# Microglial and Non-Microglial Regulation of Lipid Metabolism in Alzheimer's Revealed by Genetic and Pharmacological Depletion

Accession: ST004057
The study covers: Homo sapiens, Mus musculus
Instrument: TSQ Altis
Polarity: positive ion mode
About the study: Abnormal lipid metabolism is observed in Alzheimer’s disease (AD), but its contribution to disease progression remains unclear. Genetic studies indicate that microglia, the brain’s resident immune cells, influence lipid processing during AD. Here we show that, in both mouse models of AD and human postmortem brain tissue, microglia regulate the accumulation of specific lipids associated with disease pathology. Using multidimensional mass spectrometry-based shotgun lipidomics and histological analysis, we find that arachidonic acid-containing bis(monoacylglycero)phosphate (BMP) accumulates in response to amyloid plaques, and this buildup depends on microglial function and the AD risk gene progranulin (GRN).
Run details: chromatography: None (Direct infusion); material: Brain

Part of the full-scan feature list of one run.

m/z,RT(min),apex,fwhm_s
843.7,0.40,1.7e5,6
623.8,0.40,1.6e5,4
871.8,0.41,2.2e5,4
607.7,0.41,2.1e5,7
538.9,0.41,2.1e5,5
830.1,0.41,1.8e5,4
627.8,0.41,1.6e5,11
920.3,0.41,1.6e5,20
987.0,0.41,1.3e5,3
902.1,0.41,1.3e5,3
908.1,0.41,1.2e5,5
699.2,0.42,2.3e5,23
831.5,0.42,2.2e5,5
629.4,0.42,2.0e5,12
712.0,0.42,1.8e5,4
663.3,0.42,1.8e5,7
518.4,0.42,1.8e5,9
666.7,0.42,1.5e5,13
649.5,0.42,1.5e5,8
677.8,0.42,1.4e5,3
940.2,0.42,1.2e5,6
670.8,0.42,1.1e5,3
753.9,0.43,2.2e5,6
708.4,0.43,1.8e5,8
716.1,0.43,1.6e5,6
686.9,0.43,1.6e5,9
953.3,0.43,1.4e5,9
570.3,0.43,1.3e5,6
970.3,0.43,1.3e5,11
988.6,0.43,1.2e5,4
955.1,0.43,1.2e5,4
974.1,0.43,1.1e5,9
823.9,0.43,1.7e5,5
853.0,0.43,1.6e5,8
592.3,0.43,1.5e5,5
560.8,0.43,1.3e5,4
958.8,0.43,1.3e5,28
673.7,0.43,1.2e5,7
777.0,0.44,2.5e5,2
639.5,0.44,2.4e5,3
600.6,0.44,2.3e5,6
573.6,0.44,2.1e5,6
575.6,0.44,2.0e5,7
896.6,0.44,1.9e5,4
664.5,0.44,1.6e5,8
516.7,0.44,1.4e5,6
656.6,0.44,1.3e5,6
901.3,0.44,1.1e5,4
972.7,0.44,1.1e5,4
999.0,0.44,1.0e5,4
556.2,0.45,2.4e5,9
648.7,0.45,2.1e5,13
749.0,0.45,1.8e5,5
707.9,0.45,1.7e5,9
967.3,0.45,1.6e5,10
826.8,0.45,1.6e5,5
643.8,0.45,1.6e5,10
887.8,0.45,1.5e5,6
993.1,0.45,1.4e5,9
724.0,0.46,2.7e5,4
630.9,0.46,2.3e5,9
851.1,0.46,2.1e5,8
550.8,0.46,2.1e5,13
917.4,0.46,1.8e5,32
603.9,0.46,1.7e5,24
894.1,0.46,1.7e5,7
969.7,0.46,1.4e5,6
935.5,0.46,1.2e5,7
588.7,0.47,1.7e5,13
672.7,0.47,1.6e5,7
849.0,0.47,1.4e5,8
685.8,0.47,1.4e5,9
985.6,0.47,1.3e5,6
958.0,0.47,1.2e5,12
895.9,0.47,1.2e5,11
954.4,0.47,1.1e5,10
863.0,0.47,1.0e5,6
871.4,0.48,1.8e5,13
554.3,0.48,1.7e5,9
883.3,0.48,1.6e5,14
901.5,0.48,1.4e5,4
621.9,0.48,1.3e5,10
704.9,0.48,1.3e5,3
962.3,0.48,1.1e5,6
995.9,0.48,1.0e5,7
747.0,0.49,2.2e5,8
671.8,0.49,1.9e5,4
638.2,0.49,1.6e5,7
831.7,0.49,1.5e5,4
957.1,0.49,1.2e5,7
705.9,0.49,2.0e5,7
573.2,0.49,1.9e5,18
714.2,0.49,1.5e5,11
715.2,0.49,1.4e5,20
963.6,0.49,1.3e5,11
717.9,0.49,1.0e5,4
691.6,0.50,2.7e5,4
526.1,0.50,2.3e5,5
555.9,0.50,2.2e5,4
832.8,0.50,2.0e5,7
700.9,0.50,1.9e5,4
594.0,0.50,1.9e5,8
615.4,0.50,1.6e5,5
505.4,0.50,1.4e5,3
560.5,0.50,1.2e5,4
950.4,0.50,1.1e5,11
587.9,0.51,2.5e5,2
731.2,0.51,1.9e5,7
559.5,0.51,1.8e5,5
644.7,0.51,1.7e5,4
881.9,0.51,1.7e5,5
643.5,0.51,1.6e5,17
981.7,0.51,1.2e5,4
993.5,0.51,9.7e4,3
804.6,0.52,2.8e5,8
506.2,0.52,2.4e5,4
515.4,0.52,2.0e5,4
640.1,0.52,2.0e5,8
709.6,0.52,1.9e5,5
677.7,0.52,1.8e5,4
542.6,0.52,1.8e5,9
869.1,0.52,1.8e5,5
898.9,0.52,1.7e5,7
541.7,0.52,1.6e5,3
637.9,0.52,1.5e5,3
825.9,0.52,1.4e5,8
659.0,0.52,1.3e5,6
955.6,0.52,1.2e5,7
679.0,0.53,2.3e5,9
625.0,0.53,2.2e5,6
836.8,0.53,1.5e5,3
975.5,0.53,1.2e5,8
703.9,0.53,1.2e5,3
985.2,0.53,8.5e4,4
637.3,0.54,2.3e5,12
701.5,0.54,2.3e5,17
576.1,0.54,2.3e5,5
586.3,0.54,2.1e5,23
823.1,0.54,2.1e5,8
859.5,0.54,1.9e5,20
520.0,0.54,1.7e5,6
659.5,0.54,1.6e5,16
719.2,0.54,1.6e5,8
525.4,0.54,1.6e5,5
697.8,0.54,1.5e5,3
950.5,0.54,1.5e5,4
914.3,0.54,1.4e5,11
626.4,0.54,1.4e5,7
630.4,0.54,1.4e5,3
969.4,0.54,1.3e5,4
855.8,0.54,1.2e5,4
948.3,0.54,1.2e5,5
685.3,0.54,1.2e5,2
551.6,0.54,2.1e5,9
889.1,0.54,1.9e5,6
943.4,0.54,1.7e5,9
671.3,0.54,1.7e5,14
915.3,0.54,1.7e5,4
901.8,0.54,1.7e5,5
785.0,0.54,1.7e5,7
866.1,0.54,1.3e5,7
995.6,0.54,1.1e5,7
561.8,0.55,2.6e5,5
529.2,0.55,2.4e5,14
510.0,0.55,2.2e5,4
923.4,0.55,2.1e5,7
758.9,0.55,2.0e5,7
698.4,0.55,1.9e5,14
579.7,0.55,1.8e5,5
597.8,0.55,1.7e5,7
528.0,0.55,1.5e5,9
925.4,0.55,1.4e5,8
941.9,0.55,1.3e5,10
533.1,0.56,1.9e5,7
557.9,0.56,1.8e5,11
972.6,0.56,1.5e5,5
508.6,0.56,1.4e5,10
777.9,0.56,1.4e5,5
940.1,0.56,1.4e5,9
570.2,0.56,1.3e5,3
905.9,0.56,1.3e5,4
656.7,0.56,1.3e5,7
984.7,0.56,1.2e5,5
964.2,0.56,1.2e5,4
965.9,0.56,1.1e5,6
724.7,0.57,2.8e5,10
731.5,0.57,2.5e5,12
522.4,0.57,2.4e5,8
705.0,0.57,2.3e5,3
749.4,0.57,2.2e5,26
634.2,0.57,1.9e5,3
578.9,0.57,1.9e5,7
730.7,0.57,1.8e5,4
601.6,0.57,1.8e5,6
942.6,0.57,1.7e5,5
986.8,0.57,1.6e5,8
618.2,0.57,1.5e5,6
925.8,0.57,1.4e5,4
871.6,0.57,1.4e5,7
935.2,0.57,1.4e5,3
685.8,0.57,1.4e5,2
908.0,0.57,1.2e5,8
994.8,0.57,1.1e5,7
642.4,0.58,2.0e5,7
600.0,0.58,1.9e5,6
622.4,0.58,1.7e5,15
785.9,0.58,1.6e5,5
988.5,0.58,1.5e5,11
911.9,0.58,1.4e5,14
990.5,0.58,1.4e5,13
916.9,0.58,1.3e5,5
976.0,0.58,1.1e5,10
995.3,0.58,1.0e5,7
554.9,0.59,2.8e5,6
982.5,0.59,2.7e5,5
593.1,0.59,2.3e5,11
600.8,0.59,2.2e5,7
576.8,0.59,2.1e5,7
751.6,0.59,1.9e5,15
663.8,0.59,1.9e5,13
867.6,0.59,1.7e5,3
667.1,0.59,1.7e5,12
536.0,0.59,1.7e5,4
980.5,0.59,1.5e5,12
709.4,0.59,1.4e5,6
620.9,0.59,2.6e5,9
748.4,0.59,2.6e5,11
562.5,0.59,2.5e5,8
757.6,0.59,2.4e5,8
729.3,0.59,2.2e5,5
645.1,0.59,2.1e5,9
903.3,0.59,1.9e5,4
662.6,0.59,1.6e5,4
892.6,0.59,1.6e5,15
683.7,0.59,1.5e5,3
637.7,0.59,1.5e5,3
979.6,0.59,1.3e5,13
901.1,0.59,1.2e5,5
954.5,0.59,1.0e5,8
619.1,0.60,2.3e5,8
719.6,0.60,2.0e5,8
624.4,0.60,1.9e5,12
718.7,0.60,1.8e5,7
846.0,0.60,1.6e5,9
717.0,0.60,1.6e5,6
913.9,0.60,1.5e5,8
690.4,0.60,1.5e5,6
935.5,0.60,1.4e5,9
541.3,0.60,1.4e5,12
975.2,0.60,1.3e5,8
864.0,0.60,1.3e5,4
808.8,0.61,2.5e5,4
781.2,0.61,2.5e5,3
531.8,0.61,2.3e5,5
528.2,0.61,2.1e5,29
595.6,0.61,1.8e5,3
592.6,0.61,1.8e5,3
577.5,0.61,1.6e5,12
652.8,0.61,1.5e5,7
967.8,0.61,1.5e5,6
621.4,0.61,1.4e5,9
985.2,0.61,1.3e5,3
924.0,0.61,9.6e4,8
991.2,0.61,8.0e4,3
572.3,0.62,2.8e5,13
763.3,0.62,2.6e5,5
571.7,0.62,2.6e5,4
516.8,0.62,2.3e5,4
857.7,0.62,2.2e5,4
638.8,0.62,2.1e5,9
874.2,0.62,2.1e5,5
668.9,0.62,2.1e5,4
589.5,0.62,2.1e5,4
630.3,0.62,2.0e5,6
663.4,0.62,2.0e5,12
549.4,0.62,1.9e5,9
510.4,0.62,1.9e5,2
527.3,0.62,1.7e5,7
703.4,0.62,1.6e5,8
864.4,0.62,1.6e5,19
582.0,0.62,1.5e5,6
958.3,0.62,1.4e5,8
965.1,0.62,1.3e5,6
977.3,0.62,1.2e5,5
886.4,0.63,2.5e5,7
672.2,0.63,2.4e5,3
885.7,0.63,2.0e5,7
574.5,0.63,1.9e5,3
676.9,0.63,1.8e5,5
658.1,0.63,1.6e5,15
974.4,0.63,1.4e5,8
906.5,0.63,1.4e5,7
926.5,0.63,1.3e5,11
864.8,0.63,1.3e5,4
564.4,0.64,2.6e5,5
723.1,0.64,2.3e5,7
663.0,0.64,2.1e5,11
629.3,0.64,1.6e5,10
772.1,0.64,1.6e5,6
868.9,0.64,1.5e5,5
536.3,0.64,1.5e5,10
893.5,0.64,1.4e5,10
902.9,0.64,1.4e5,5
921.8,0.64,1.4e5,11
540.4,0.64,1.4e5,16
545.8,0.64,1.3e5,5
919.4,0.64,1.2e5,8
890.9,0.64,1.1e5,7
984.3,0.64,1.1e5,14
685.0,0.64,2.8e5,4
904.2,0.64,2.7e5,9
687.9,0.64,2.2e5,3
752.9,0.64,1.8e5,4
650.2,0.64,1.6e5,8
801.0,0.64,1.5e5,3
992.1,0.64,1.3e5,16
619.3,0.64,1.3e5,4
596.7,0.65,2.1e5,9
649.2,0.65,2.0e5,18
598.8,0.65,1.9e5,10
616.8,0.65,1.9e5,12
553.5,0.65,1.9e5,13
992.6,0.65,1.3e5,7
985.6,0.65,1.3e5,13
515.5,0.65,1.2e5,5
857.0,0.65,1.1e5,8
953.4,0.65,1.1e5,10
924.5,0.66,2.7e5,5
745.4,0.66,2.1e5,21
895.4,0.66,2.0e5,11
892.3,0.66,2.0e5,14
705.2,0.66,1.9e5,4
727.4,0.66,1.7e5,12
937.3,0.66,1.6e5,15
940.9,0.66,1.5e5,3
743.9,0.66,1.4e5,4
720.9,0.66,1.4e5,4
568.7,0.66,1.3e5,3
944.2,0.66,1.3e5,5
963.8,0.66,1.2e5,7
594.9,0.67,2.8e5,5
590.4,0.67,2.4e5,9
613.2,0.67,1.7e5,14
588.0,0.67,1.5e5,9
534.9,0.67,1.5e5,16
853.2,0.67,1.5e5,13
998.2,0.67,1.4e5,13
968.3,0.67,1.4e5,7
880.1,0.67,1.2e5,12
533.3,0.68,2.8e5,6
531.2,0.68,2.7e5,3
700.1,0.68,2.3e5,6
641.1,0.68,1.7e5,15
569.7,0.68,1.7e5,4
735.0,0.68,1.6e5,4
828.8,0.68,1.6e5,8
884.6,0.68,1.5e5,34
728.0,0.68,1.4e5,6
957.4,0.68,1.4e5,20
862.8,0.68,1.4e5,5
873.8,0.68,1.3e5,6
851.7,0.68,1.3e5,4
938.7,0.68,1.3e5,12
986.6,0.68,1.1e5,7
615.3,0.69,2.6e5,3
614.7,0.69,2.4e5,6
777.3,0.69,2.2e5,6
572.5,0.69,2.0e5,12
509.8,0.69,2.0e5,6
881.7,0.69,1.8e5,6
717.5,0.69,1.8e5,10
638.6,0.69,1.8e5,11
955.1,0.69,1.5e5,11
926.8,0.69,1.4e5,4
640.6,0.69,1.3e5,4
984.8,0.69,1.2e5,4
690.8,0.69,1.1e5,4
625.2,0.69,2.6e5,21
580.4,0.69,1.9e5,8
560.1,0.69,1.9e5,19
602.6,0.69,1.7e5,5
631.8,0.69,1.6e5,7
706.0,0.69,1.6e5,5
709.7,0.69,1.6e5,8
605.0,0.69,1.6e5,5
554.6,0.69,1.6e5,4
756.1,0.69,1.6e5,5
898.2,0.69,1.5e5,7
878.5,0.69,1.5e5,7
887.1,0.69,1.2e5,8
995.0,0.69,1.0e5,4
609.7,0.69,8.6e4,5
581.2,0.70,2.1e5,6
552.6,0.70,1.7e5,10
599.4,0.70,1.3e5,10
647.5,0.71,2.5e5,5
809.6,0.71,2.2e5,8
645.3,0.71,2.1e5,14
622.8,0.71,1.9e5,5
876.3,0.71,1.6e5,4
